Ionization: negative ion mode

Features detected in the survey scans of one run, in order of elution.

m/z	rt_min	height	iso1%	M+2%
100.931	8.45	2.5e1	-	-
170.831	8.45	1.3e1	-	-
134.905	8.45	1.2e1	-	-
118.931	8.45	1.0e1	-	-
511.253	8.45	6.3e0	-	-
171.927	8.45	4.2e0	-	-
160.847	8.46	1.5e1	-	-
101.941	8.46	7.8e0	-	-
122.897	8.46	7.1e0	-	-
172.829	8.46	6.6e0	-	-
247.830	8.46	3.0e0	-	-
567.639	8.46	2.0e0	-	-
137.011	8.46	3.6e1	-	-
199.803	8.46	5.1e0	-	-
362.792	8.46	3.0e0	-	-
147.900	8.47	3.0e0	-	-
127.873	8.48	2.3e1	-	-
187.980	8.48	6.1e0	-	-
115.923	8.49	3.7e1	-	-
205.846	8.49	9.1e0	-	-
169.875	8.49	4.1e0	-	-
370.746	8.49	2.0e0	-	-
162.839	8.50	1.4e1	-	-
142.944	8.50	4.1e0	-	-
100.928	8.51	1.2e1	-	-
183.015	8.52	1.2e1	-	-
378.782	8.52	6.1e0	-	-
339.190	8.52	4.1e0	-	-
118.900	8.52	4.1e0	-	-
134.894	8.52	1.5e1	-	-
168.841	8.52	8.1e0	-	-
141.867	8.52	8.1e0	-	-
129.867	8.53	6.1e0	-	-
122.894	8.54	7.8e0	-	-
118.996	8.54	4.2e0	-	-
101.921	8.54	4.1e0	-	-
252.829	8.54	3.0e0	-	-
153.873	8.55	9.6e0	-	-
157.863	8.55	6.1e0	-	-
173.876	8.56	1.2e1	-	-
103.916	8.56	1.1e1	-	-
144.922	8.57	1.4e1	-	-
132.909	8.57	3.0e0	-	-
183.011	8.57	1.4e1	-	-
187.851	8.57	8.6e0	-	-
123.901	8.57	8.1e0	-	-
165.861	8.57	3.0e0	-	-
160.843	8.58	1.4e1	-	-
146.936	8.58	1.2e1	-	-
134.988	8.59	1.6e1	-	-
172.826	8.59	6.1e0	-	-
130.892	8.59	3.0e0	-	-
100.933	8.61	1.7e1	-	-
172.865	8.61	1.2e1	-	-
405.260	8.61	6.1e0	-	-
126.932	8.61	3.0e0	-	-
127.868	8.62	2.4e1	-	-
205.835	8.62	1.1e1	-	-
217.859	8.62	6.1e0	-	-
117.929	8.63	2.3e1	-	-
112.986	8.63	7.1e0	-	-
192.891	8.63	4.1e0	-	-
165.909	8.63	4.1e0	-	-
218.875	8.64	1.0e1	-	-
188.854	8.64	5.1e0	-	-
126.876	8.65	3.0e0	-	-
137.009	8.66	3.9e1	-	-
128.939	8.66	2.0e0	-	-
913.402	8.67	2.0e0	-	-
100.931	8.68	2.2e1	-	-
141.865	8.68	7.1e0	-	-
225.889	8.68	3.0e0	-	-
229.024	8.68	3.0e0	-	-
178.975	8.69	8.1e0	-	-
129.864	8.69	6.1e0	-	-
141.869	8.69	6.0e0	-	-
206.976	8.70	2.1e1	-	-
261.863	8.70	3.4e0	-	-
115.924	8.71	3.9e1	-	-
123.903	8.71	7.1e0	-	-
146.938	8.72	1.2e1	-	-
163.858	8.72	1.1e1	-	-
170.870	8.72	5.9e0	-	-
378.786	8.72	4.2e0	-	-
118.950	8.72	3.0e0	-	-
134.892	8.73	1.6e1	-	-
197.808	8.73	1.3e1	-	-
173.870	8.73	1.2e1	-	-
157.860	8.73	6.9e0	-	-
368.985	8.73	4.1e0	-	-
128.869	8.73	2.0e0	-	-
183.015	8.74	1.3e1	-	-
145.930	8.74	1.2e1	-	-
164.833	8.74	6.3e0	-	-
147.890	8.74	4.1e0	-	-
160.846	8.74	1.7e1	-	-
125.926	8.74	1.7e1	-	-
217.862	8.74	6.9e0	-	-
144.923	8.75	1.4e1	-	-
170.836	8.75	9.1e0	-	-
118.988	8.75	8.1e0	-	-
126.885	8.75	3.0e0	-	-
228.795	8.75	2.0e0	-	-
125.873	8.76	3.3e1	-	-
103.919	8.76	1.4e1	-	-
101.927	8.77	6.1e0	-	-
100.936	8.78	2.4e1	-	-
118.932	8.78	1.2e1	-	-
141.871	8.78	7.1e0	-	-
190.927	8.78	6.1e0	-	-
113.918	8.78	2.0e0	-	-
173.875	8.79	1.3e1	-	-
127.869	8.79	2.2e1	-	-
135.902	8.79	1.1e1	-	-
143.865	8.79	6.1e0	-	-
107.904	8.80	3.0e0	-	-
144.923	8.81	1.4e1	-	-
146.939	8.81	1.2e1	-	-
112.986	8.81	1.2e1	-	-
101.940	8.81	1.1e1	-	-
163.849	8.81	8.1e0	-	-
792.885	8.82	2.0e0	-	-
197.812	8.83	1.4e1	-	-
177.849	8.83	6.1e0	-	-
218.864	8.84	8.8e0	-	-
153.876	8.84	7.1e0	-	-
272.804	8.84	4.1e0	-	-
180.864	8.84	3.0e0	-	-
162.984	8.85	1.5e1	-	-
110.947	8.85	3.0e0	-	-
178.976	8.85	1.2e1	-	-
205.837	8.85	6.1e0	-	-
577.103	8.85	5.1e0	-	-
182.864	8.86	4.1e0	-	-
160.840	8.87	1.2e1	-	-
128.875	8.87	5.8e0	-	-
159.977	8.87	3.0e0	-	-
252.836	8.87	2.4e0	-	-
141.867	8.88	1.0e1	-	-
118.992	8.88	8.1e0	-	-
117.927	8.89	2.8e1	-	-
100.933	8.89	2.7e1	-	-
161.869	8.89	1.8e1	-	-
183.016	8.89	1.4e1	-	-
136.894	8.89	1.0e1	-	-
577.154	8.90	3.0e0	-	-
137.009	8.91	3.5e1	-	-
170.836	8.91	1.3e1	-	-
187.980	8.92	6.1e0	-	-
118.929	8.93	1.5e1	-	-
200.862	8.93	5.8e0	-	-
118.995	8.94	7.1e0	-	-
159.866	8.95	7.1e0	-	-
162.980	8.96	9.1e0	-	-
125.930	8.97	1.3e1	-	-
172.828	8.97	1.0e1	-	-
118.988	8.97	6.6e0	-	-
102.950	8.98	2.5e1	-	-
134.894	8.98	1.5e1	-	-
178.979	8.98	1.1e1	-	-
205.845	8.98	9.1e0	-	-
134.986	8.99	1.2e1	-	-
100.929	9.00	1.9e1	-	-
153.872	9.00	5.1e0	-	-
160.840	9.01	1.0e1	-	-
529.092	9.01	5.1e0	-	-
118.935	9.03	1.1e1	-	-
172.828	9.03	7.8e0	-	-
134.988	9.04	1.0e1	-	-
141.866	9.04	8.1e0	-	-
127.872	9.05	2.3e1	-	-
123.905	9.05	1.1e1	-	-
146.934	9.06	1.2e1	-	-
162.893	9.07	6.2e0	-	-
216.856	9.07	1.0e1	-	-
532.100	9.07	8.1e0	-	-
293.172	9.08	3.5e1	-	-
168.837	9.08	1.1e1	-	-
510.019	9.08	8.1e0	-	-
221.154	9.09	3.5e1	-	-
162.984	9.09	1.3e1	-	-
195.810	9.09	8.1e0	-	-
125.929	9.10	1.7e1	-	-
199.801	9.10	9.1e0	-	-
187.861	9.11	9.1e0	-	-
151.883	9.11	7.1e0	-	-
409.154	9.11	5.1e0	-	-
647.026	9.12	1.2e1	-	-
136.889	9.12	6.4e0	-	-
179.844	9.12	5.1e0	-	-
265.832	9.12	4.1e0	-	-
125.874	9.13	3.4e1	-	-
207.837	9.13	8.1e0	-	-
153.870	9.13	5.1e0	-	-
147.887	9.13	4.1e0	-	-
162.980	9.15	1.8e1	-	-
160.842	9.15	1.3e1	-	-
447.126	9.15	5.3e0	-	-
112.983	9.17	7.1e0	-	-
135.902	9.17	6.1e0	-	-
405.277	9.18	9.1e0	-	-
168.835	9.18	8.1e0	-	-
125.876	9.20	3.1e1	-	-
531.095	9.20	2.6e1	-	-
123.908	9.20	8.9e0	-	-
122.898	9.20	8.1e0	-	-
221.153	9.21	2.2e1	-	-
145.925	9.21	1.5e1	-	-
528.104	9.21	8.8e0	-	-
195.805	9.21	7.6e0	-	-
144.921	9.22	1.7e1	-	-
293.178	9.22	1.6e1	-	-
178.979	9.23	1.1e1	-	-
183.021	9.23	1.0e1	-	-
162.840	9.24	1.7e1	-	-
178.973	9.24	1.0e1	-	-
101.938	9.24	9.1e0	-	-
151.877	9.24	7.1e0	-	-
118.927	9.24	7.1e0	-	-
129.870	9.25	4.1e0	-	-
134.895	9.26	2.3e1	-	-
647.005	9.26	1.0e1	-	-
153.879	9.26	3.0e0	-	-
137.009	9.28	3.9e1	-	-
117.930	9.28	2.6e1	-	-
170.827	9.28	1.2e1	-	-
172.861	9.28	1.0e1	-	-
123.906	9.28	1.0e1	-	-
187.846	9.29	1.0e1	-	-
160.843	9.29	1.0e1	-	-
100.933	9.29	2.9e1	-	-
532.085	9.29	7.1e0	-	-
173.870	9.30	1.3e1	-	-
172.831	9.30	8.7e0	-	-
339.188	9.30	8.3e0	-	-
236.109	9.31	3.0e1	-	-
125.931	9.31	1.7e1	-	-
141.867	9.32	8.1e0	-	-
157.863	9.32	8.1e0	-	-
163.864	9.32	7.3e0	-	-
101.946	9.32	6.1e0	-	-
152.904	9.32	5.1e0	-	-
137.007	9.33	3.0e1	-	-
531.087	9.33	2.9e1	-	-
164.841	9.33	8.1e0	-	-
137.898	9.33	5.3e0	-	-
113.931	9.33	4.1e0	-	-
127.872	9.34	3.1e1	-	-
183.015	9.34	1.6e1	-	-
136.892	9.34	1.5e1	-	-
170.836	9.34	1.0e1	-	-
556.015	9.34	7.1e0	-	-
178.860	9.34	5.1e0	-	-
405.258	9.35	1.1e1	-	-
146.936	9.37	1.3e1	-	-
135.900	9.37	1.2e1	-	-
215.870	9.37	6.1e0	-	-
114.938	9.38	1.2e1	-	-
160.908	9.39	4.1e0	-	-
129.868	9.39	3.0e0	-	-
153.871	9.40	8.1e0	-	-
101.924	9.41	4.5e0	-	-
141.872	9.42	9.1e0	-	-
145.934	9.43	1.4e1	-	-
162.983	9.43	1.3e1	-	-
127.867	9.44	1.4e1	-	-
118.989	9.45	7.9e0	-	-
379.790	9.45	5.4e0	-	-
173.874	9.45	1.6e1	-	-
146.883	9.45	4.1e0	-	-
137.010	9.46	3.6e1	-	-
368.982	9.46	3.2e1	-	-
102.948	9.46	2.9e1	-	-
197.811	9.46	1.4e1	-	-
168.990	9.46	7.5e0	-	-
198.859	9.46	7.1e0	-	-
157.867	9.47	1.0e1	-	-
101.936	9.47	8.1e0	-	-
160.901	9.47	4.1e0	-	-
195.813	9.48	1.1e1	-	-
125.928	9.49	1.5e1	-	-
199.802	9.49	1.0e1	-	-
309.170	9.49	5.2e0	-	-
236.107	9.50	3.2e1	-	-
665.143	9.50	3.0e0	-	-
161.868	9.51	1.4e1	-	-
159.868	9.51	1.1e1	-	-
122.896	9.51	9.8e0	-	-
183.014	9.51	1.1e1	-	-
103.921	9.52	1.3e1	-	-
103.917	9.53	1.0e1	-	-
143.868	9.53	9.1e0	-	-
101.928	9.53	5.1e0	-	-
195.811	9.54	1.1e1	-	-
143.865	9.54	8.1e0	-	-
712.561	9.54	2.0e0	-	-
206.977	9.55	1.7e1	-	-
159.876	9.55	1.6e1	-	-
168.986	9.55	8.1e0	-	-
129.871	9.55	6.1e0	-	-
200.857	9.55	5.1e0	-	-
117.928	9.56	2.6e1	-	-
174.883	9.56	1.0e1	-	-
151.872	9.56	5.1e0	-	-
118.013	9.56	4.1e0	-	-
389.712	9.56	3.0e0	-	-
107.911	9.56	2.0e0	-	-
125.874	9.56	3.6e1	-	-
135.905	9.57	9.1e0	-	-
162.840	9.58	2.4e1	-	-
153.871	9.58	6.1e0	-	-
105.929	9.58	2.0e0	-	-
368.974	9.59	3.2e1	-	-
145.930	9.59	1.4e1	-	-
183.010	9.59	1.4e1	-	-
164.839	9.59	5.1e0	-	-
170.834	9.60	1.3e1	-	-
146.942	9.60	1.2e1	-	-
157.866	9.60	7.1e0	-	-
130.884	9.60	6.1e0	-	-
103.948	9.61	4.4e0	-	-
171.868	9.61	4.1e0	-	-
112.987	9.62	6.5e0	-	-
207.835	9.62	1.1e1	-	-
177.917	9.62	3.0e0	-	-
142.878	9.62	3.0e0	-	-
679.601	9.62	2.0e0	-	-
189.857	9.64	8.4e0	-	-
162.899	9.64	3.0e0	-	-
102.949	9.66	3.0e1	-	-
134.893	9.66	2.2e1	-	-
178.978	9.66	9.1e0	-	-
165.855	9.66	5.7e0	-	-
218.866	9.67	1.1e1	-	-
172.827	9.67	1.0e1	-	-
287.782	9.67	6.1e0	-	-
167.886	9.67	4.1e0	-	-
115.995	9.67	3.0e0	-	-
127.869	9.67	2.6e1	-	-
172.864	9.67	1.0e1	-	-
141.868	9.67	1.0e1	-	-
118.928	9.67	7.1e0	-	-
182.852	9.67	4.1e0	-	-
161.856	9.68	1.5e1	-	-
125.935	9.68	1.0e1	-	-
168.986	9.68	8.1e0	-	-
155.868	9.68	8.1e0	-	-
123.905	9.68	6.0e0	-	-
101.924	9.68	4.1e0	-	-
179.836	9.68	4.1e0	-	-
689.535	9.68	2.0e0	-	-
330.780	9.69	2.0e0	-	-
162.842	9.70	1.8e1	-	-
207.835	9.70	9.0e0	-	-
153.866	9.70	6.8e0	-	-
167.871	9.70	4.1e0	-	-
520.667	9.70	2.0e0	-	-
174.828	9.71	6.1e0	-	-
137.892	9.71	2.0e0	-	-
168.836	9.72	8.9e0	-	-
112.990	9.72	5.1e0	-	-
152.902	9.72	3.0e0	-	-
210.939	9.72	2.0e0	-	-
368.974	9.73	2.6e1	-	-
162.982	9.75	1.4e1	-	-
184.859	9.75	4.1e0	-	-
337.199	9.75	2.0e0	-	-
127.869	9.76	2.3e1	-	-
125.926	9.76	1.6e1	-	-
174.823	9.76	4.1e0	-	-
114.937	9.77	1.5e1	-	-
100.933	9.78	3.2e1	-	-
118.928	9.78	1.4e1	-	-
143.863	9.78	5.4e0	-	-
118.995	9.78	7.5e0	-	-
164.842	9.78	5.9e0	-	-
189.860	9.78	5.1e0	-	-
203.849	9.78	3.0e0	-	-
880.528	9.78	2.0e0	-	-
405.261	9.79	1.3e1	-	-
129.872	9.79	6.3e0	-	-
150.906	9.79	4.7e0	-	-
158.884	9.79	3.0e0	-	-
122.893	9.80	9.1e0	-	-
123.900	9.80	8.4e0	-	-
146.940	9.81	1.5e1	-	-
190.832	9.81	3.0e0	-	-
917.298	9.81	2.0e0	-	-
250.197	9.81	2.0e0	-	-
170.832	9.82	1.1e1	-	-
207.836	9.82	1.1e1	-	-
157.867	9.82	9.1e0	-	-
272.789	9.82	6.1e0	-	-
134.981	9.82	6.1e0	-	-
175.865	9.83	7.1e0	-	-
118.898	9.83	2.0e0	-	-
100.936	9.83	3.0e1	-	-
201.813	9.83	3.0e0	-	-
293.181	9.84	8.1e0	-	-
833.467	9.84	2.5e0	-	-
